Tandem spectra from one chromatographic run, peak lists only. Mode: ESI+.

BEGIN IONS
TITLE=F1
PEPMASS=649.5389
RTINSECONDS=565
649.5381 999
647.5044 215
647.4288 125
647.3301 100
646.5229 68
646.4462 80
592.4933 92
497.2644 80
485.3524 80
396.2509 65
344.2273 76
340.2550 62
221.0967 74
133.0047 59
END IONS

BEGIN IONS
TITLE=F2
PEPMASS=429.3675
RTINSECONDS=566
429.3684 793
427.3025 95
427.2258 188
427.1895 156
219.1208 106
205.1069 169
201.1085 67
191.0880 99
175.0978 83
165.0708 999
163.0922 98
149.0720 139
121.0359 100
81.0387 134
END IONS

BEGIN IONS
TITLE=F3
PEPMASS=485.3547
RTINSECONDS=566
485.3567 999
483.2553 169
310.8627 27
275.1185 27
251.0883 26
239.1020 36
219.0844 24
209.0605 31
197.0956 22
181.0654 26
159.0173 23
132.9990 281
124.0684 26
97.0420 24
END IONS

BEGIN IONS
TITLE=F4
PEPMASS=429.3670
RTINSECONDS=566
429.3680 999
427.3089 44
427.2229 135
373.3018 46
261.1732 46
219.1250 62
205.1050 83
191.0865 60
166.0753 102
165.0711 489
164.0590 65
163.0891 78
149.0744 98
124.0609 42
END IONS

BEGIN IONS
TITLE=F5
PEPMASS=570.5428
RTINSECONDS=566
570.5452 999
553.5325 152
552.5345 595
552.4971 138
534.5231 143
511.4868 197
510.4866 337
302.2946 87
284.2829 205
266.2720 197
256.2495 79
254.2667 90
238.2358 164
178.1168 61
END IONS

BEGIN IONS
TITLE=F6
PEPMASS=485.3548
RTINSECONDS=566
485.3528 999
483.2513 154
482.2588 48
482.1885 36
481.1709 41
351.1649 42
323.1358 44
265.2426 55
254.0950 39
218.1030 36
181.0681 43
135.0541 54
132.9984 248
118.9821 106
END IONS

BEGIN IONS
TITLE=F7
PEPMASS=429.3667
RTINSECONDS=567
429.3689 999
427.3013 45
427.2204 96
205.1038 72
203.0878 33
201.1133 37
191.0864 37
177.0715 72
175.0894 36
166.0737 124
165.0698 548
164.0641 70
163.0932 56
137.0712 31
END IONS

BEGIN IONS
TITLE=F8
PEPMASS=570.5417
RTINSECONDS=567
570.5441 999
554.5336 117
553.5409 242
552.5293 754
535.5262 134
534.5231 173
512.5121 130
511.4932 195
510.4859 594
284.2825 378
272.2457 111
266.2736 228
256.2491 149
238.2377 232
END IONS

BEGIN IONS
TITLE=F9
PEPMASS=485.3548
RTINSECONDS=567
485.3563 999
483.2902 111
427.2052 78
403.1704 36
397.3033 66
391.2449 35
251.1513 46
195.0747 38
161.0710 34
141.0372 41
138.0800 45
132.9979 81
123.0154 116
118.9826 119
END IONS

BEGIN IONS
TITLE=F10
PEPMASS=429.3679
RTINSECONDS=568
429.3660 999
427.2314 75
427.1911 45
219.1267 47
205.1053 106
191.0872 85
177.0718 62
166.0755 96
165.0700 667
164.0624 104
163.0897 110
149.0730 60
123.0179 55
109.0747 48
END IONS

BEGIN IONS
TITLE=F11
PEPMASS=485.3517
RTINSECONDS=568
485.3532 999
483.2519 181
482.2567 50
482.2418 44
449.5367 39
412.3109 36
384.1652 40
313.1162 52
295.1504 41
195.0821 60
133.0047 47
122.0467 35
118.9828 216
97.0399 40
END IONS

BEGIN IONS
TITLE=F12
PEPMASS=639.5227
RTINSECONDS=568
639.5188 999
637.5239 88
637.4581 48
637.3495 66
636.5061 60
605.4499 64
357.2712 267
338.3087 106
308.2499 48
291.1771 66
215.1605 50
147.0956 56
145.0376 63
123.0161 62
END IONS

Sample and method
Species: Homo sapiens
Instrument: maXis
Material: feces on swab
Treatment: storage in 95% ethanol
Project: 20200205 FecalKit LCMS Evaluation
MassIVE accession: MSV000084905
